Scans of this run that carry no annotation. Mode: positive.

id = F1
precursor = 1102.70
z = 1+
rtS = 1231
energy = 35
#ProductMz, Int.
339.09, 100
391.31, 74
485.25, 210
486.27, 239
487.19, 84
504.24, 64
505.26, 83
608.16, 143
647.18, 231
648.30, 302
665.22, 731
666.20, 999
875.26, 66
893.24, 120
989.40, 127
1044.34, 305
1083.78, 77
1084.59, 432
//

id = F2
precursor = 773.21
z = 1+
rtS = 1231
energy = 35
#ProductMz, Int.
302.07, 108
317.05, 999
359.06, 64
449.11, 56
478.82, 110
578.30, 36
610.77, 36
640.52, 23
641.19, 28
655.52, 20
684.78, 21
743.91, 34
754.25, 38
//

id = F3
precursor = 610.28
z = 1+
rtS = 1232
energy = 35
#ProductMz, Int.
195.12, 164
224.14, 29
236.18, 107
336.07, 29
365.20, 146
366.20, 59
368.18, 121
369.16, 30
397.24, 951
398.22, 258
434.12, 39
436.15, 125
437.27, 34
448.20, 999
449.22, 237
577.22, 208
578.22, 90
592.28, 30
//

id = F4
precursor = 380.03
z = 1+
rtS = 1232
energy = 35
#ProductMz, Int.
310.00, 78
311.17, 368
312.00, 999
//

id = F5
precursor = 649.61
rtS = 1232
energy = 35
#ProductMz, Int.
561.41, 999
612.59, 238
627.50, 191
631.74, 410
633.75, 953
634.60, 132
//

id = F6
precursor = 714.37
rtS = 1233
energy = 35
#ProductMz, Int.
561.02, 248
685.75, 387
695.18, 433
696.99, 999
//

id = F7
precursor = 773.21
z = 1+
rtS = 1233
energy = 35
#ProductMz, Int.
302.01, 123
317.08, 999
359.20, 57
449.19, 53
478.97, 63
611.03, 49
640.83, 60
//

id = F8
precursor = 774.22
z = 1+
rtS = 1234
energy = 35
#ProductMz, Int.
317.24, 999
318.25, 477
350.26, 129
369.28, 164
532.43, 122
551.98, 122
557.10, 177
598.40, 119
642.14, 215
643.26, 124
692.73, 218
706.09, 140
711.09, 184
731.34, 126
731.98, 190
740.05, 159
749.01, 302
759.66, 588
//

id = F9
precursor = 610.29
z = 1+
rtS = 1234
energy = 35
#ProductMz, Int.
174.23, 36
195.13, 188
224.22, 28
236.15, 95
348.23, 28
365.18, 135
366.18, 46
368.16, 108
369.24, 28
397.16, 968
398.29, 217
434.26, 27
436.20, 140
448.15, 999
449.19, 231
577.25, 257
578.34, 72
592.27, 32
//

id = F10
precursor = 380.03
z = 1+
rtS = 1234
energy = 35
#ProductMz, Int.
310.00, 96
311.18, 439
312.00, 999
//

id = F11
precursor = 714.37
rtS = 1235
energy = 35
#ProductMz, Int.
643.89, 462
695.44, 734
696.94, 999
698.14, 319
//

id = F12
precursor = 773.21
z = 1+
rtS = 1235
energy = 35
#ProductMz, Int.
301.57, 22
302.20, 87
317.07, 999
359.10, 50
449.15, 63
461.07, 21
478.99, 86
610.97, 47
640.93, 73
//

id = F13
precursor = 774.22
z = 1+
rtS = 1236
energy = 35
#ProductMz, Int.
301.88, 325
317.23, 999
318.19, 601
359.26, 184
360.24, 130
449.01, 135
462.12, 147
526.30, 148
598.23, 465
610.90, 130
611.99, 278
618.89, 115
626.03, 239
634.32, 130
635.28, 112
641.93, 374
705.92, 314
755.45, 401
//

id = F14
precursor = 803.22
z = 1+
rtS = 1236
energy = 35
#ProductMz, Int.
317.20, 23
332.15, 148
347.08, 999
389.04, 44
478.94, 58
508.95, 66
640.97, 32
729.28, 23
//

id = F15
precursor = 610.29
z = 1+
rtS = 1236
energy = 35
#ProductMz, Int.
174.14, 33
192.02, 26
195.19, 166
224.32, 31
236.21, 89
365.18, 144
366.26, 48
368.14, 110
369.27, 30
397.21, 882
398.23, 265
436.04, 119
437.16, 28
448.15, 999
449.16, 240
577.24, 230
578.26, 85
592.18, 26
//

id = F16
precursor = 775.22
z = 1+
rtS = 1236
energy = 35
#ProductMz, Int.
301.30, 176
314.16, 202
317.18, 845
318.07, 398
319.14, 400
479.56, 387
599.34, 432
631.31, 275
642.78, 222
651.66, 160
697.34, 244
709.13, 321
715.43, 999
716.33, 495
728.35, 311
739.93, 293
744.36, 232
753.26, 213
//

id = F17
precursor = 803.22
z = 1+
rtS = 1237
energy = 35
#ProductMz, Int.
332.13, 140
347.12, 999
389.15, 69
479.16, 65
491.14, 33
509.08, 47
641.01, 45
670.87, 43
729.35, 24
//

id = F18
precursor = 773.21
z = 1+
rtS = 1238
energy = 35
#ProductMz, Int.
301.29, 23
302.05, 102
317.06, 999
359.19, 68
449.13, 65
461.17, 25
479.02, 114
611.13, 66
640.93, 92
//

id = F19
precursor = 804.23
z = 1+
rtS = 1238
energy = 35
#ProductMz, Int.
331.12, 26
332.18, 128
347.10, 999
348.21, 27
389.14, 108
479.04, 112
491.24, 31
508.97, 76
641.06, 76
671.03, 59
673.13, 20
729.87, 24
//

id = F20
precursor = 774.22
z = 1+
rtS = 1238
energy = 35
#ProductMz, Int.
317.24, 999
318.14, 639
404.16, 101
450.01, 125
461.00, 97
474.58, 92
478.74, 93
479.92, 140
598.36, 227
612.40, 100
617.93, 87
641.74, 272
653.57, 115
664.71, 99
701.79, 203
715.67, 111
724.36, 142
757.85, 268
//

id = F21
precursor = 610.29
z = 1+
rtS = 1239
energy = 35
#ProductMz, Int.
174.15, 31
195.16, 159
224.18, 29
236.18, 84
348.31, 28
365.22, 143
366.26, 54
368.16, 126
380.24, 26
397.22, 952
398.24, 234
434.18, 29
436.20, 121
448.14, 999
449.18, 217
577.16, 203
578.30, 87
592.21, 31
//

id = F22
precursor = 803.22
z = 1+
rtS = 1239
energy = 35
#ProductMz, Int.
331.09, 23
332.17, 171
347.10, 999
389.09, 123
479.11, 144
491.19, 49
508.96, 70
640.96, 60
670.84, 55
//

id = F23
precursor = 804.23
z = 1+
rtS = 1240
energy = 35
#ProductMz, Int.
331.21, 24
332.14, 140
347.12, 999
348.21, 47
389.09, 77
479.05, 70
491.04, 28
508.94, 65
641.00, 44
670.78, 70
//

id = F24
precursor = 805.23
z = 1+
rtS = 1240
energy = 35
#ProductMz, Int.
332.28, 283
347.25, 929
348.11, 999
349.17, 928
373.34, 193
389.46, 343
390.31, 485
391.14, 350
415.24, 179
480.05, 341
550.56, 203
570.36, 683
589.69, 182
643.30, 171
694.67, 256
762.29, 332
763.62, 452
766.97, 646
//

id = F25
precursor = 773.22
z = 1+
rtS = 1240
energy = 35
#ProductMz, Int.
317.10, 999
359.18, 87
448.73, 58
461.06, 60
514.14, 63
611.13, 129
640.45, 77
655.20, 59
670.57, 120
705.56, 88
713.63, 71
719.89, 60
721.92, 67
743.96, 65
744.91, 77
757.11, 76
759.52, 66
760.53, 82
//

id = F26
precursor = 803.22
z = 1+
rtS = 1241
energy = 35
#ProductMz, Int.
317.17, 25
331.32, 29
332.10, 137
347.06, 999
389.11, 195
479.11, 184
491.17, 66
509.01, 84
641.09, 81
670.86, 48
//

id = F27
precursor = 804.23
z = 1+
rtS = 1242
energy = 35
#ProductMz, Int.
332.09, 135
347.10, 999
348.13, 33
389.12, 62
479.05, 57
491.09, 23
508.94, 60
640.94, 34
670.80, 75
//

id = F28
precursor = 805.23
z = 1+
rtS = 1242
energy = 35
#ProductMz, Int.
234.44, 253
347.02, 131
348.27, 497
349.24, 269
389.30, 505
479.19, 736
480.21, 539
481.21, 999
511.15, 679
589.66, 635
672.94, 410
688.18, 253
770.07, 306
773.69, 114
//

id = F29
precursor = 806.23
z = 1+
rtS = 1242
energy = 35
#ProductMz, Int.
264.95, 345
348.19, 999
349.23, 688
350.20, 328
375.50, 361
468.53, 565
482.13, 606
490.25, 428
535.56, 576
625.91, 352
627.51, 835
629.74, 272
667.85, 383
707.35, 381
777.80, 679
781.14, 325
784.22, 280
787.97, 368
//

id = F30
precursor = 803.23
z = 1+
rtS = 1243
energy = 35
#ProductMz, Int.
331.04, 25
332.15, 146
347.12, 999
389.19, 154
479.11, 127
491.11, 32
508.51, 23
509.14, 48
640.93, 76
670.89, 46
//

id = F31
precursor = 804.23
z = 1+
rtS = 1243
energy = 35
#ProductMz, Int.
331.15, 24
332.13, 139
347.07, 999
348.07, 113
389.07, 55
479.09, 53
491.10, 25
508.90, 60
640.94, 35
670.74, 69
//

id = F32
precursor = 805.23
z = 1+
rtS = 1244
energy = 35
#ProductMz, Int.
314.33, 279
332.27, 306
347.09, 216
348.16, 208
349.26, 999
389.21, 525
391.08, 279
407.40, 336
479.30, 635
481.06, 348
493.15, 443
508.56, 170
523.21, 204
643.03, 186
672.84, 174
709.79, 398
776.12, 249
779.17, 309
//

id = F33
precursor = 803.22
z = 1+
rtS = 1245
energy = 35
#ProductMz, Int.
331.06, 38
332.15, 129
347.11, 999
389.22, 114
479.00, 117
491.13, 39
509.02, 49
641.07, 92
670.90, 70
//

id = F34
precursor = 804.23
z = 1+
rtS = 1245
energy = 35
#ProductMz, Int.
331.24, 33
332.13, 122
347.10, 999
348.05, 21
389.16, 67
479.10, 54
491.18, 20
509.08, 45
641.00, 36
670.76, 67
//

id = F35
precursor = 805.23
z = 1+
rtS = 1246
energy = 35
#ProductMz, Int.
332.25, 130
333.24, 142
347.27, 999
348.25, 827
349.16, 336
388.85, 246
390.17, 182
480.60, 212
510.78, 144
634.64, 278
642.18, 115
672.05, 126
672.75, 321
674.53, 178
700.95, 259
717.80, 118
765.61, 165
788.62, 264
//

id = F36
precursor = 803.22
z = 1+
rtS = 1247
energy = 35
#ProductMz, Int.
332.11, 128
347.08, 999
389.19, 64
479.16, 58
491.17, 23
509.03, 42
640.95, 42
670.84, 58
//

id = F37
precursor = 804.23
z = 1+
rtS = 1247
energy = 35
#ProductMz, Int.
332.24, 189
347.00, 728
348.06, 999
479.29, 97
527.39, 73
642.22, 86
658.60, 303
659.54, 314
673.03, 242
702.24, 75
715.36, 126
729.55, 379
732.63, 68
762.57, 312
778.61, 162
781.02, 101
785.02, 87
786.23, 152
//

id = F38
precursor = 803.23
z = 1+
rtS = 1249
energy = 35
#ProductMz, Int.
331.08, 30
332.10, 167
347.04, 999
389.12, 73
479.09, 55
491.06, 28
508.93, 49
641.10, 34
670.85, 69
//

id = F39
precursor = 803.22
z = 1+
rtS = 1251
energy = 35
#ProductMz, Int.
331.10, 37
332.18, 184
347.07, 999
389.17, 93
479.19, 68
491.09, 30
508.83, 89
521.12, 24
640.94, 38
670.75, 54
764.63, 27
//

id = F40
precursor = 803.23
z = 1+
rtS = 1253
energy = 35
#ProductMz, Int.
317.17, 26
332.17, 132
347.11, 999
389.10, 93
479.05, 36
491.14, 26
509.09, 64
641.11, 29
670.76, 54
//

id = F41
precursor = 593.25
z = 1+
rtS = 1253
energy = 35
#ProductMz, Int.
234.59, 135
260.85, 123
275.30, 192
340.58, 128
347.42, 111
381.32, 999
395.35, 223
446.01, 135
504.52, 130
518.30, 137
555.08, 134
561.74, 179
566.02, 239
568.46, 265
571.64, 128
575.28, 107
580.99, 157
583.87, 283
//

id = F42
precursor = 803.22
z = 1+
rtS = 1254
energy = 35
#ProductMz, Int.
317.19, 29
332.16, 185
347.18, 999
389.15, 140
479.20, 37
491.10, 23
509.17, 59
641.12, 47
670.60, 42
671.20, 39
672.90, 49
684.75, 29
729.31, 20
768.32, 30
770.08, 35
782.08, 32
788.25, 34
//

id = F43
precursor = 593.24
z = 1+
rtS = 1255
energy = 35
#ProductMz, Int.
261.02, 232
332.05, 129
349.22, 252
360.33, 268
381.31, 999
382.26, 178
397.19, 137
417.21, 212
473.86, 270
503.11, 375
503.81, 108
518.36, 199
557.68, 186
561.45, 292
568.62, 315
575.10, 146
577.81, 299
582.92, 357
//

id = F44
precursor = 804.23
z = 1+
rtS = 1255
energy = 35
#ProductMz, Int.
332.14, 249
333.21, 149
347.21, 999
348.22, 884
389.91, 131
479.97, 290
510.37, 126
572.49, 184
641.91, 125
673.05, 432
729.39, 823
733.12, 175
746.92, 327
751.36, 377
752.81, 386
758.11, 395
786.31, 176
791.32, 155
//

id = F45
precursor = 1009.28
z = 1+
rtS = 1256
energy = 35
#ProductMz, Int.
331.99, 220
339.18, 291
347.12, 999
389.11, 180
500.80, 343
506.42, 152
509.26, 173
582.70, 198
670.87, 227
754.05, 132
773.21, 119
789.07, 93
846.92, 460
873.02, 104
950.02, 90
950.96, 318
978.57, 107
992.81, 134
//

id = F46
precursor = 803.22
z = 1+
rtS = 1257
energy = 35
#ProductMz, Int.
332.23, 162
347.05, 999
389.06, 138
412.82, 33
491.15, 50
508.89, 33
640.81, 48
657.97, 52
670.78, 69
671.59, 46
672.73, 93
720.58, 31
728.04, 29
729.45, 59
736.95, 49
761.88, 512
770.34, 53
777.68, 44
//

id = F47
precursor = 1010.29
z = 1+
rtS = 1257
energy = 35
#ProductMz, Int.
332.00, 351
348.21, 708
395.09, 427
547.80, 406
576.99, 517
665.22, 445
716.93, 281
765.35, 254
769.56, 541
787.09, 255
812.42, 806
889.39, 429
890.14, 756
947.67, 477
963.01, 999
976.36, 579
977.54, 909
992.37, 684
//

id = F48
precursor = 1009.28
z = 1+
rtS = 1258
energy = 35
#ProductMz, Int.
313.41, 127
331.22, 160
332.07, 378
339.13, 676
346.32, 117
347.24, 999
389.14, 283
490.14, 126
500.79, 815
815.38, 118
832.52, 108
846.93, 263
877.48, 114
886.32, 233
897.99, 108
936.59, 504
960.24, 272
981.77, 122
//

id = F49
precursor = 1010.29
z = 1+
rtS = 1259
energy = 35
#ProductMz, Int.
332.06, 457
340.18, 342
389.92, 403
400.09, 384
490.02, 263
509.08, 304
635.48, 540
644.42, 613
647.11, 421
763.22, 538
802.22, 284
822.02, 500
829.73, 378
848.25, 342
879.43, 420
938.91, 625
991.54, 421
992.38, 999
//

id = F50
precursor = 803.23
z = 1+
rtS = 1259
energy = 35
#ProductMz, Int.
316.95, 35
331.04, 81
332.01, 196
347.07, 999
389.15, 82
479.17, 103
491.13, 43
640.68, 37
658.68, 39
672.78, 61
673.42, 39
709.70, 43
715.94, 37
728.31, 53
729.43, 183
740.43, 56
783.56, 34
785.09, 42
//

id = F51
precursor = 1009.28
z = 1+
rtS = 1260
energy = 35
#ProductMz, Int.
321.16, 89
332.15, 253
336.21, 116
339.00, 297
347.19, 999
389.31, 191
413.19, 76
491.04, 85
501.05, 511
509.14, 133
684.88, 78
780.19, 246
810.76, 132
846.49, 248
847.24, 73
961.38, 99
971.37, 123
990.76, 524
//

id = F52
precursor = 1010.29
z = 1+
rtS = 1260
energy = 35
#ProductMz, Int.
282.20, 240
310.11, 281
347.26, 478
367.46, 643
444.68, 777
461.33, 182
500.84, 271
539.55, 269
595.24, 138
694.77, 196
809.07, 269
828.21, 237
847.51, 153
877.90, 790
955.60, 210
979.44, 999
991.15, 254
993.13, 210
//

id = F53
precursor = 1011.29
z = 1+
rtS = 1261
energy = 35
#ProductMz, Int.
347.43, 91
368.00, 87
575.16, 160
598.15, 70
685.96, 230
753.35, 169
813.19, 135
838.63, 73
847.43, 67
858.03, 80
871.01, 167
914.21, 155
923.73, 96
930.48, 153
967.92, 239
980.66, 255
988.34, 999
989.07, 132
//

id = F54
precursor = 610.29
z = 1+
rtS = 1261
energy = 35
#ProductMz, Int.
174.28, 28
192.10, 29
195.08, 170
236.17, 87
365.23, 149
366.21, 48
368.26, 97
369.28, 27
397.18, 964
398.30, 209
434.18, 30
436.12, 121
437.18, 34
448.20, 999
449.20, 208
577.29, 236
578.25, 89
592.17, 35
//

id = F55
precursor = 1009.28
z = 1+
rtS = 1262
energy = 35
#ProductMz, Int.
285.21, 142
329.27, 165
332.17, 408
339.14, 341
347.25, 999
369.46, 180
389.19, 202
500.60, 308
508.95, 131
662.25, 171
843.95, 136
846.70, 174
919.76, 116
924.52, 134
945.07, 183
963.01, 214
974.86, 358
986.92, 316
//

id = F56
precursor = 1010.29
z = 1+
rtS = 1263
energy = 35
#ProductMz, Int.
308.10, 295
455.22, 237
502.19, 536
539.33, 365
622.90, 230
631.93, 764
683.48, 480
694.43, 235
695.14, 549
695.87, 663
728.68, 209
737.14, 539
780.38, 237
798.15, 276
803.76, 220
842.76, 999
846.61, 267
978.44, 848
//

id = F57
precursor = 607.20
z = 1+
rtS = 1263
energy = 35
#ProductMz, Int.
227.18, 22
363.10, 125
395.17, 999
575.10, 39
//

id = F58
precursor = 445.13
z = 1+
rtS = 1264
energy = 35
#ProductMz, Int.
177.14, 999
195.26, 56
204.15, 45
269.02, 105
283.19, 200
335.31, 81
336.96, 48
348.18, 88
353.11, 826
356.15, 73
386.77, 56
400.34, 57
408.73, 81
422.71, 44
424.30, 44
426.26, 93
426.97, 765
429.08, 164
//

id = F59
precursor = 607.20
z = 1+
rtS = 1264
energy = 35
#ProductMz, Int.
227.11, 23
363.11, 80
395.25, 999
575.23, 30
//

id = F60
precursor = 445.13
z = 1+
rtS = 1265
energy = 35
#ProductMz, Int.
145.07, 155
177.11, 999
199.25, 74
203.28, 46
235.17, 70
267.72, 53
268.91, 310
270.38, 84
302.23, 61
335.65, 82
347.08, 88
353.14, 619
355.94, 101
387.20, 112
417.20, 77
425.89, 45
426.85, 345
427.62, 64
//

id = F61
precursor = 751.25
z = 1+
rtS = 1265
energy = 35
#ProductMz, Int.
263.07, 120
291.14, 220
311.19, 572
323.20, 999
325.14, 723
332.90, 127
335.12, 232
347.02, 168
353.09, 125
365.04, 112
373.27, 118
377.00, 148
401.17, 393
417.17, 107
418.90, 90
523.07, 503
541.01, 588
559.06, 972
//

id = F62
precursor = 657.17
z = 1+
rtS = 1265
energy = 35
#ProductMz, Int.
238.15, 71
333.11, 803
365.38, 53
387.42, 66
410.63, 89
418.13, 92
434.86, 54
477.47, 56
480.26, 132
480.98, 999
481.97, 91
494.64, 243
530.72, 155
548.25, 59
568.10, 108
574.27, 58
638.44, 71
642.28, 59
//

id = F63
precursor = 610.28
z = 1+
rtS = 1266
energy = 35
#ProductMz, Int.
174.13, 25
195.09, 158
224.24, 24
236.25, 78
365.18, 142
366.17, 50
368.14, 110
380.02, 24
397.20, 902
398.18, 240
434.23, 28
436.16, 133
437.22, 25
448.12, 999
449.13, 238
577.22, 191
578.21, 86
592.14, 30
//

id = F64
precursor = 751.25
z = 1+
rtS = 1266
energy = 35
#ProductMz, Int.
290.90, 100
303.25, 99
311.09, 647
321.17, 122
323.19, 718
325.24, 518
335.16, 120
347.21, 181
353.13, 96
365.22, 151
377.21, 140
401.18, 363
417.28, 104
419.02, 175
505.07, 246
523.00, 349
541.08, 316
559.14, 999
//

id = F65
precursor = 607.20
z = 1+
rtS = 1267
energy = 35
#ProductMz, Int.
363.25, 111
395.16, 999
395.92, 20
575.25, 32
//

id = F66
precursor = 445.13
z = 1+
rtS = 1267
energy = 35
#ProductMz, Int.
144.90, 136
177.09, 999
186.13, 104
268.52, 232
283.27, 275
324.16, 290
335.10, 199
347.07, 303
352.97, 678
355.98, 206
367.47, 107
389.33, 108
392.37, 122
416.31, 117
423.66, 284
426.28, 550
427.12, 388
436.15, 201
//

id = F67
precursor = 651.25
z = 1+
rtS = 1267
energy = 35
#ProductMz, Int.
230.97, 83
239.34, 95
303.03, 125
306.92, 82
368.16, 144
399.39, 91
425.39, 109
452.30, 83
457.16, 999
489.25, 192
552.19, 133
575.15, 243
577.27, 124
580.90, 99
583.41, 93
607.31, 194
619.17, 217
623.17, 119
//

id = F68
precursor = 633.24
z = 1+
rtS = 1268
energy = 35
#ProductMz, Int.
209.21, 999
249.11, 149
266.41, 121
286.07, 211
439.33, 182
470.46, 166
506.45, 207
517.91, 288
521.36, 136
532.95, 166
571.00, 125
594.33, 281
595.87, 246
596.98, 118
611.81, 155
613.18, 147
614.15, 158
615.14, 135
//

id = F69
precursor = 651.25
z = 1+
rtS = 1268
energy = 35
#ProductMz, Int.
229.30, 224
251.30, 158
308.92, 144
323.17, 124
350.35, 167
399.26, 156
415.12, 205
425.17, 186
457.22, 600
469.63, 126
486.66, 200
539.05, 158
578.23, 186
593.87, 224
615.17, 302
619.08, 420
621.21, 196
633.09, 999
//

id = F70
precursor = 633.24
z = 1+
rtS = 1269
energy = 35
#ProductMz, Int.
191.10, 173
209.13, 999
251.32, 27
317.21, 65
368.37, 125
371.29, 59
456.59, 32
457.37, 80
465.38, 27
468.62, 53
527.22, 30
544.23, 34
559.06, 43
561.24, 27
575.46, 63
587.71, 31
589.37, 41
615.12, 118
//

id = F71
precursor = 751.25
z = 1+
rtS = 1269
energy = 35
#ProductMz, Int.
291.11, 213
311.19, 520
323.12, 990
325.22, 407
335.14, 208
347.27, 158
373.07, 146
401.23, 212
523.16, 303
541.07, 252
552.98, 144
559.10, 999
589.07, 155
706.93, 115
719.71, 115
724.95, 119
728.91, 107
733.31, 194
//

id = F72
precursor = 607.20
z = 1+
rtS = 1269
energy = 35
#ProductMz, Int.
363.28, 89
395.21, 999
575.21, 52
591.14, 45
//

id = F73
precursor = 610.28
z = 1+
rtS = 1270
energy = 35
#ProductMz, Int.
174.17, 25
195.11, 191
224.23, 36
236.10, 82
336.19, 27
365.23, 149
366.27, 58
368.17, 104
397.23, 974
398.22, 260
434.20, 30
436.03, 130
437.16, 27
448.20, 999
449.19, 255
577.19, 241
578.30, 87
592.22, 36
//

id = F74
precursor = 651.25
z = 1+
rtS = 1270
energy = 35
#ProductMz, Int.
265.03, 126
307.31, 231
354.56, 156
399.06, 288
425.50, 197
440.35, 144
457.02, 999
493.27, 152
502.20, 138
507.73, 147
527.34, 229
533.39, 272
536.34, 167
594.38, 328
615.00, 232
619.21, 874
633.11, 636
637.44, 236
//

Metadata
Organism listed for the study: Spinacia oleracea
MS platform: LTQ-FT (Thermo Fisher Scientific)
Run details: treatment: no film; cultivar: Nihon; tissue: leaf; organism: Spinacia oleracea
